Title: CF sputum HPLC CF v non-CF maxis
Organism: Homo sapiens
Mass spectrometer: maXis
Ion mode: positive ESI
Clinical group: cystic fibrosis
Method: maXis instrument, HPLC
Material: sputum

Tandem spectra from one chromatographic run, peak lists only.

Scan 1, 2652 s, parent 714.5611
MZ 97.1033 INT 6
MZ 109.0101 INT 7
MZ 123.1205 INT 7
MZ 128.1588 INT 6
MZ 141.1655 INT 6
MZ 146.9822 INT 45
MZ 184.0729 INT 84
MZ 185.0779 INT 11
MZ 211.2169 INT 7
MZ 258.1483 INT 6
MZ 266.2552 INT 6
MZ 270.2538 INT 7
MZ 299.0441 INT 6
MZ 301.2132 INT 8
MZ 302.2120 INT 16
MZ 329.1831 INT 7
MZ 401.2414 INT 7
MZ 432.3470 INT 6
MZ 436.3329 INT 7
MZ 437.1715 INT 6
MZ 488.3325 INT 7
MZ 509.4886 INT 35
MZ 510.4983 INT 37
MZ 513.5336 INT 6
MZ 531.4733 INT 11
MZ 532.4831 INT 6
MZ 577.5074 INT 7
MZ 643.4725 INT 11
MZ 644.3875 INT 8
MZ 647.5441 INT 6
MZ 649.3124 INT 7
MZ 655.4615 INT 100
MZ 656.4695 INT 32
MZ 656.6061 INT 6
MZ 657.4771 INT 23
MZ 658.5060 INT 6

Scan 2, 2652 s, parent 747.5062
MZ 120.9670 INT 3
MZ 145.9984 INT 2
MZ 162.9559 INT 2
MZ 164.0082 INT 13
MZ 184.0732 INT 15
MZ 185.0763 INT 4
MZ 279.2725 INT 2
MZ 287.1248 INT 2
MZ 361.2718 INT 3
MZ 362.2821 INT 2
MZ 385.2346 INT 100
MZ 386.2390 INT 28
MZ 387.2433 INT 4
MZ 387.2877 INT 4
MZ 605.5010 INT 2
MZ 605.5519 INT 4
MZ 703.4609 INT 5
MZ 704.4627 INT 3

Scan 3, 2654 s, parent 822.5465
MZ 146.9812 INT 10
MZ 184.0728 INT 53
MZ 185.0766 INT 5
MZ 195.1101 INT 6
MZ 226.9504 INT 9
MZ 240.0595 INT 6
MZ 386.2472 INT 6
MZ 393.3097 INT 6
MZ 456.3159 INT 6
MZ 527.4716 INT 6
MZ 549.4697 INT 9
MZ 549.5464 INT 6
MZ 571.4905 INT 5
MZ 572.4678 INT 6
MZ 573.4609 INT 5
MZ 617.5712 INT 6
MZ 695.4661 INT 26
MZ 696.4614 INT 10
MZ 697.4723 INT 8
MZ 754.4041 INT 6
MZ 754.5359 INT 100
MZ 755.5396 INT 76
MZ 755.9896 INT 6
MZ 756.5405 INT 17
MZ 757.5273 INT 4
MZ 759.5482 INT 11
MZ 759.6072 INT 6
MZ 763.5718 INT 15
MZ 764.5923 INT 9
MZ 819.6076 INT 5
MZ 819.6571 INT 5
MZ 820.5026 INT 6
MZ 820.6062 INT 7

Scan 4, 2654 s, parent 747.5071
MZ 120.9659 INT 5
MZ 145.9988 INT 2
MZ 146.9823 INT 2
MZ 164.0084 INT 12
MZ 184.0738 INT 18
MZ 203.1814 INT 2
MZ 279.2705 INT 3
MZ 361.2740 INT 5
MZ 385.2351 INT 100
MZ 386.2382 INT 26
MZ 387.2449 INT 4
MZ 387.2871 INT 4
MZ 463.2238 INT 3
MZ 605.4940 INT 3
MZ 605.5514 INT 7
MZ 703.4627 INT 4
MZ 704.4626 INT 3
MZ 747.5072 INT 3

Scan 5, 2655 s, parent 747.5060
MZ 120.9663 INT 4
MZ 146.9799 INT 2
MZ 164.0086 INT 8
MZ 184.0739 INT 20
MZ 287.1268 INT 3
MZ 361.2728 INT 4
MZ 385.2355 INT 100
MZ 386.2380 INT 27
MZ 387.2400 INT 4
MZ 463.2213 INT 2
MZ 605.5549 INT 3
MZ 606.5505 INT 3
MZ 703.4624 INT 4
MZ 704.4666 INT 2
MZ 747.4994 INT 4

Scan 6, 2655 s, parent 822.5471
MZ 146.9847 INT 26
MZ 158.9348 INT 6
MZ 184.0743 INT 62
MZ 185.0748 INT 6
MZ 220.1305 INT 7
MZ 235.0957 INT 7
MZ 294.9400 INT 6
MZ 317.1682 INT 7
MZ 327.2312 INT 5
MZ 387.2682 INT 6
MZ 393.3078 INT 5
MZ 437.2037 INT 5
MZ 457.2830 INT 6
MZ 457.3662 INT 8
MZ 463.1872 INT 5
MZ 465.3730 INT 7
MZ 546.3361 INT 7
MZ 549.4836 INT 13
MZ 571.4680 INT 17
MZ 572.4604 INT 6
MZ 695.4612 INT 16
MZ 696.4614 INT 16
MZ 697.4550 INT 4
MZ 728.5281 INT 7
MZ 754.5391 INT 100
MZ 755.4034 INT 6
MZ 755.5440 INT 53
MZ 756.5500 INT 20
MZ 757.5495 INT 8
MZ 759.5152 INT 6
MZ 761.5090 INT 6
MZ 761.5877 INT 9
MZ 782.5220 INT 4
MZ 818.6140 INT 6
MZ 819.6120 INT 9
MZ 820.5840 INT 7

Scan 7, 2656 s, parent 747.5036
MZ 120.9664 INT 2
MZ 164.0080 INT 8
MZ 184.0740 INT 17
MZ 361.2744 INT 3
MZ 385.2356 INT 100
MZ 386.2395 INT 26
MZ 387.2403 INT 4
MZ 387.2871 INT 2
MZ 605.5517 INT 3
MZ 606.5535 INT 3
MZ 703.4626 INT 3
MZ 704.4693 INT 2

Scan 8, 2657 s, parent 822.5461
MZ 146.9832 INT 27
MZ 158.9619 INT 10
MZ 184.0731 INT 36
MZ 185.0787 INT 7
MZ 226.9459 INT 5
MZ 234.0602 INT 6
MZ 242.9175 INT 11
MZ 294.9295 INT 10
MZ 385.2202 INT 4
MZ 393.3025 INT 6
MZ 413.3465 INT 6
MZ 457.3104 INT 4
MZ 463.1986 INT 6
MZ 463.3805 INT 7
MZ 479.1764 INT 8
MZ 549.4825 INT 6
MZ 571.4703 INT 23
MZ 572.4663 INT 7
MZ 637.5270 INT 9
MZ 652.5693 INT 6
MZ 695.4638 INT 30
MZ 696.4694 INT 9
MZ 754.5362 INT 100
MZ 754.6733 INT 7
MZ 755.5414 INT 52
MZ 756.5492 INT 17
MZ 757.5425 INT 6
MZ 761.5045 INT 5
MZ 763.6130 INT 6
MZ 790.5969 INT 6
MZ 818.5986 INT 10
MZ 820.5291 INT 8

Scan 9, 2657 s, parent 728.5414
MZ 146.9819 INT 63
MZ 184.0737 INT 100
MZ 361.2693 INT 2
MZ 362.2759 INT 3
MZ 365.1369 INT 2
MZ 472.2804 INT 3
MZ 523.4739 INT 15
MZ 524.4748 INT 6
MZ 525.4786 INT 2
MZ 545.4526 INT 24
MZ 546.4549 INT 9
MZ 547.4609 INT 2
MZ 669.4446 INT 32
MZ 670.4466 INT 13
MZ 671.4477 INT 5

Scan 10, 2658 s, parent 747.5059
MZ 164.0083 INT 8
MZ 184.0733 INT 13
MZ 361.2722 INT 4
MZ 385.2346 INT 100
MZ 386.2374 INT 23
MZ 387.2402 INT 4
MZ 387.2880 INT 2
MZ 605.5468 INT 2
MZ 703.4684 INT 5

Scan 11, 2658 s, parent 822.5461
MZ 146.9822 INT 28
MZ 184.0728 INT 61
MZ 185.0677 INT 6
MZ 218.1934 INT 6
MZ 226.9532 INT 9
MZ 362.9193 INT 4
MZ 363.2538 INT 5
MZ 385.2381 INT 8
MZ 395.2007 INT 4
MZ 412.2029 INT 5
MZ 457.3151 INT 4
MZ 461.3450 INT 5
MZ 463.2239 INT 5
MZ 464.3004 INT 5
MZ 571.4675 INT 11
MZ 572.4734 INT 3
MZ 637.5132 INT 5
MZ 695.4703 INT 11
MZ 696.4592 INT 8
MZ 698.4675 INT 5
MZ 754.5331 INT 100
MZ 754.6481 INT 6
MZ 755.5363 INT 40
MZ 756.5319 INT 10
MZ 757.5399 INT 4
MZ 758.5441 INT 7
MZ 763.5420 INT 4
MZ 788.6628 INT 5
MZ 808.5400 INT 5
MZ 820.5101 INT 4
MZ 820.5868 INT 6

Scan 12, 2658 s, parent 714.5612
MZ 86.1042 INT 7
MZ 95.0861 INT 8
MZ 109.1034 INT 6
MZ 113.1375 INT 6
MZ 146.9816 INT 31
MZ 147.1291 INT 7
MZ 148.9870 INT 7
MZ 184.0726 INT 88
MZ 221.1371 INT 8
MZ 226.9546 INT 14
MZ 242.9419 INT 7
MZ 277.1541 INT 6
MZ 313.2038 INT 7
MZ 325.2772 INT 8
MZ 327.2271 INT 6
MZ 338.2880 INT 6
MZ 339.1112 INT 6
MZ 378.8859 INT 6
MZ 385.2437 INT 7
MZ 463.1959 INT 7
MZ 497.2843 INT 6
MZ 509.4924 INT 23
MZ 510.4977 INT 14
MZ 521.5431 INT 6
MZ 531.4783 INT 10
MZ 532.4726 INT 10
MZ 575.2684 INT 6
MZ 577.5022 INT 9
MZ 607.4987 INT 7
MZ 644.5258 INT 8
MZ 655.4632 INT 100
MZ 656.4694 INT 17
MZ 658.4863 INT 8
MZ 669.3843 INT 9
MZ 711.2408 INT 7
MZ 712.4797 INT 7
